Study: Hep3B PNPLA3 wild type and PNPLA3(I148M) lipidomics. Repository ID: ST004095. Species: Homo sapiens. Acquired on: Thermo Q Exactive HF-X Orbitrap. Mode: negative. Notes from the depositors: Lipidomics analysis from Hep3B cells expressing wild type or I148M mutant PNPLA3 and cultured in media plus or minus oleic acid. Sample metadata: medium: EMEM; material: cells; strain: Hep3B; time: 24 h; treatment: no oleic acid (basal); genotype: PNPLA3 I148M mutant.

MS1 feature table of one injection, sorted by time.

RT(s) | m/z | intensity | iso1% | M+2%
1121 | 1394.917 | 5.6e4 | - | -
1121 | 571.476 | 3.7e4 | - | -
1122 | 1419.930 | 2.2e5 | 80 | -
1122 | 698.471 | 7.1e4 | 96 | -
1122 | 1011.812 | 5.2e4 | - | -
1123 | 719.586 | 9.4e4 | - | -
1123 | 1487.919 | 7.4e4 | 74 | 51
1123 | 1555.906 | 5.3e4 | 70 | -
1123 | 581.138 | 4.2e4 | - | -
1123 | 773.642 | 3.4e4 | - | -
1124 | 706.673 | 4.4e4 | - | -
1125 | 249.031 | 4.4e4 | - | -
1126 | 248.948 | 3.9e4 | - | -
1127 | 552.544 | 8.5e4 | - | -
1127 | 595.567 | 5.1e4 | - | -
1128 | 711.480 | 1.1e5 | 101 | -
1128 | 715.613 | 8.8e4 | - | -
1128 | 1507.914 | 4.7e4 | 78 | -
1128 | 1717.897 | 4.2e4 | 75 | -
1128 | 736.488 | 3.9e4 | 68 | -
1128 | 1650.913 | 3.4e4 | - | -
1129 | 1513.934 | 1.3e5 | 96 | 43
1129 | 1495.963 | 8.9e4 | 65 | -
1129 | 840.622 | 7.0e4 | 70 | -
1129 | 1581.920 | 7.0e4 | 91 | 62
1129 | 717.612 | 3.9e4 | - | -
1130 | 551.541 | 2.1e5 | - | -
1130 | 688.957 | 3.4e4 | - | -
1131 | 856.680 | 7.8e4 | - | -
1131 | 857.681 | 7.0e4 | 45 | -
1131 | 1559.935 | 4.2e4 | - | -
1131 | 297.162 | 3.8e4 | - | -
1131 | 1649.910 | 3.8e4 | - | -
1132 | 582.531 | 4.9e4 | - | -
1132 | 473.282 | 9.3e4 | - | -
1133 | 735.582 | 2.3e5 | - | -
1133 | 647.511 | 3.4e4 | - | -
1134 | 724.487 | 1.2e5 | 70 | -
1134 | 1539.948 | 1.2e5 | 84 | 45
1134 | 1385.948 | 1.1e5 | 80 | 41
1134 | 577.557 | 3.7e4 | - | -
1134 | 816.608 | 3.4e4 | - | -
1135 | 1607.936 | 7.0e4 | 85 | 52
1136 | 724.684 | 8.0e4 | 38 | -
1136 | 1743.908 | 3.7e4 | 67 | -
1137 | 1411.964 | 2.8e5 | 90 | 40
1137 | 737.581 | 9.4e4 | 47 | -
1137 | 694.673 | 5.1e4 | - | -
1137 | 249.035 | 4.2e4 | - | -
1138 | 1433.943 | 5.0e4 | 96 | -
1138 | 812.585 | 3.4e4 | - | -
1140 | 1461.975 | 4.4e4 | 66 | -
1140 | 967.845 | 4.2e4 | 63 | -
1140 | 275.076 | 3.6e4 | - | -
1140 | 872.637 | 3.4e4 | - | -
1142 | 736.683 | 9.3e4 | 45 | -
1142 | 1498.979 | 7.6e4 | 88 | -
1142 | 1459.960 | 5.4e4 | 101 | -
1142 | 804.671 | 3.7e4 | - | -
1143 | 1375.954 | 6.9e4 | - | -
1144 | 248.888 | 4.4e4 | - | -
1144 | 714.624 | 4.4e4 | - | -
1145 | 520.910 | 2.6e5 | 9 | -
1145 | 1348.935 | 5.2e4 | 56 | -
1146 | 846.756 | 7.0e4 | 66 | -
1146 | 249.035 | 5.4e4 | - | -
1146 | 1396.932 | 3.9e4 | - | -
1146 | 504.936 | 3.5e4 | - | -
1147 | 1422.949 | 1.3e5 | - | -
1147 | 820.740 | 5.9e4 | - | -
1147 | 623.599 | 4.2e4 | - | -
1147 | 1373.948 | 2.2e5 | 87 | -
1147 | 1347.932 | 7.6e4 | - | -
1147 | 822.755 | 5.9e4 | 76 | -
1147 | 1463.997 | 5.6e4 | 95 | 48
1148 | 713.620 | 8.8e4 | - | -
1148 | 848.770 | 7.3e4 | 66 | -
1148 | 1489.937 | 5.1e4 | - | -
1148 | 659.454 | 4.9e4 | - | -
1148 | 239.129 | 3.9e4 | - | -
1149 | 1421.946 | 1.4e5 | - | -
1149 | 1583.935 | 6.7e4 | 96 | -
1150 | 629.443 | 5.1e4 | - | -
1151 | 1532.928 | 3.5e4 | - | -
1152 | 839.618 | 1.2e5 | - | -
1152 | 1515.948 | 1.2e5 | 95 | -
1152 | 712.487 | 1.2e5 | 79 | -
1152 | 1651.923 | 4.5e4 | 76 | -
1152 | 474.286 | 4.3e4 | - | -
1152 | 1490.941 | 4.2e4 | - | -
1153 | 553.502 | 3.4e4 | - | -
1155 | 299.919 | 2.6e5 | - | -
1155 | 1557.925 | 3.4e4 | - | -
1155 | 565.556 | 2.2e5 | - | -
1155 | 1541.964 | 1.4e5 | 90 | 55
1155 | 1603.931 | 3.4e4 | - | -
1155 | 1585.944 | 3.4e4 | - | -
1156 | 481.332 | 9.6e4 | - | -
1156 | 1609.951 | 7.7e4 | 97 | 42
1156 | 407.169 | 7.5e4 | - | -
1156 | 862.685 | 5.3e4 | 67 | -
1156 | 1677.939 | 4.4e4 | 92 | -
1156 | 1587.964 | 4.0e4 | 78 | -
1157 | 708.688 | 2.6e5 | 52 | -
1157 | 725.495 | 1.2e5 | 80 | -
1157 | 1294.125 | 6.6e4 | 83 | -
1157 | 776.676 | 4.0e4 | - | -
1157 | 1535.946 | 3.5e4 | 111 | -
1157 | 412.388 | 3.4e4 | - | -
1158 | 248.972 | 2.6e5 | - | -
1158 | 294.179 | 6.6e4 | - | -
1160 | 716.617 | 4.5e4 | - | -
1161 | 579.572 | 1.7e5 | - | -
1161 | 566.560 | 1.0e5 | - | -
1161 | 214.502 | 6.4e4 | - | -
1161 | 625.577 | 4.2e4 | - | -
1162 | 1413.980 | 1.5e5 | 116 | -
1162 | 750.700 | 6.3e4 | - | -
1162 | 1435.960 | 4.7e4 | 72 | -
1162 | 1007.897 | 3.9e4 | - | -
1162 | 1478.009 | 2.4e5 | 71 | 32
1162 | 1387.962 | 6.6e4 | 85 | -
1162 | 1461.976 | 5.3e4 | 97 | -
1163 | 1439.996 | 2.5e5 | 93 | 40
1163 | 482.336 | 4.1e4 | - | -
1163 | 557.503 | 3.7e4 | - | -
1164 | 580.576 | 8.2e4 | - | -
1164 | 248.891 | 7.2e4 | - | -
1165 | 248.887 | 7.3e4 | - | -
1166 | 848.772 | 5.8e4 | - | -
1166 | 822.756 | 5.1e4 | - | -
1167 | 248.972 | 2.6e5 | - | -
1168 | 1466.014 | 9.2e4 | 75 | 38
1169 | 723.686 | 3.6e4 | - | -
1169 | 1349.947 | 6.1e4 | - | -
1170 | 1592.376 | 7.4e4 | 103 | 48
1171 | 975.908 | 5.1e4 | 44 | -
1172 | 1375.964 | 2.2e5 | 73 | 36
1172 | 995.876 | 2.0e5 | 59 | 24
1172 | 1063.863 | 5.3e4 | 85 | -
1172 | 1350.950 | 5.1e4 | 43 | -
1172 | 1013.826 | 3.8e4 | 81 | -
1175 | 1294.126 | 4.0e4 | - | -
1175 | 681.615 | 3.5e4 | - | -
1175 | 570.517 | 3.4e4 | - | -
1176 | 1517.964 | 6.5e4 | 79 | 42
1176 | 1491.950 | 3.9e4 | 73 | -
1177 | 1475.992 | 1.8e5 | 97 | -
1177 | 462.323 | 4.8e4 | - | -
1177 | 713.495 | 4.8e4 | 88 | -
1177 | 1586.953 | 4.2e4 | - | -
1177 | 1612.969 | 4.1e4 | - | -
1177 | 605.588 | 3.5e4 | - | -
1177 | 726.502 | 6.0e4 | 93 | -
1177 | 1543.978 | 5.9e4 | 92 | 52
1177 | 761.605 | 3.9e4 | - | -
1178 | 651.630 | 3.6e4 | - | -
1179 | 773.642 | 3.5e4 | - | -
1181 | 1480.023 | 9.1e4 | 65 | -
1181 | 248.993 | 4.0e4 | - | -
1181 | 330.036 | 3.5e4 | - | -
1182 | 848.772 | 2.1e5 | 46 | 34
1182 | 248.890 | 1.2e5 | - | -
1182 | 248.936 | 5.3e4 | - | -
1182 | 398.372 | 4.5e4 | - | -
1183 | 248.976 | 6.1e4 | - | -
1184 | 1415.995 | 9.0e4 | 66 | -
1184 | 226.911 | 5.2e4 | - | -
1184 | 1482.032 | 4.1e4 | - | -
1184 | 362.875 | 3.6e4 | - | -
1184 | 1389.977 | 5.9e4 | 67 | -
1184 | 248.989 | 4.3e4 | - | -
1185 | 727.600 | 5.0e4 | - | -
1185 | 300.920 | 4.1e4 | - | -
1185 | 692.856 | 3.5e4 | - | -
1185 | 431.030 | 3.4e4 | - | -
1186 | 597.546 | 5.3e4 | - | -
1187 | 1442.009 | 8.9e4 | 85 | 44
1187 | 624.868 | 4.5e4 | - | -
1188 | 221.154 | 5.3e4 | - | -
1188 | 384.950 | 3.7e4 | - | -
1189 | 1294.126 | 1.1e5 | 113 | 36
1189 | 1468.024 | 3.8e4 | 83 | -
1192 | 1095.852 | 3.7e4 | - | -
1193 | 799.609 | 3.9e4 | - | -
1193 | 688.957 | 3.7e4 | - | -
1196 | 555.499 | 3.1e5 | - | -
1196 | 1430.010 | 2.9e5 | 79 | 41
1196 | 583.530 | 2.6e5 | - | -
1196 | 593.588 | 1.9e5 | 45 | 15
1196 | 541.484 | 9.1e4 | - | -
1197 | 1377.979 | 1.1e5 | - | -
1197 | 1379.987 | 5.7e4 | - | -
1197 | 265.148 | 4.0e4 | - | -
1197 | 529.471 | 3.5e4 | - | -
1198 | 214.499 | 8.0e4 | - | -
1198 | 227.982 | 7.4e4 | - | -
1198 | 608.607 | 7.3e4 | - | -
1198 | 949.751 | 5.4e4 | - | -
1198 | 239.129 | 3.9e4 | - | -
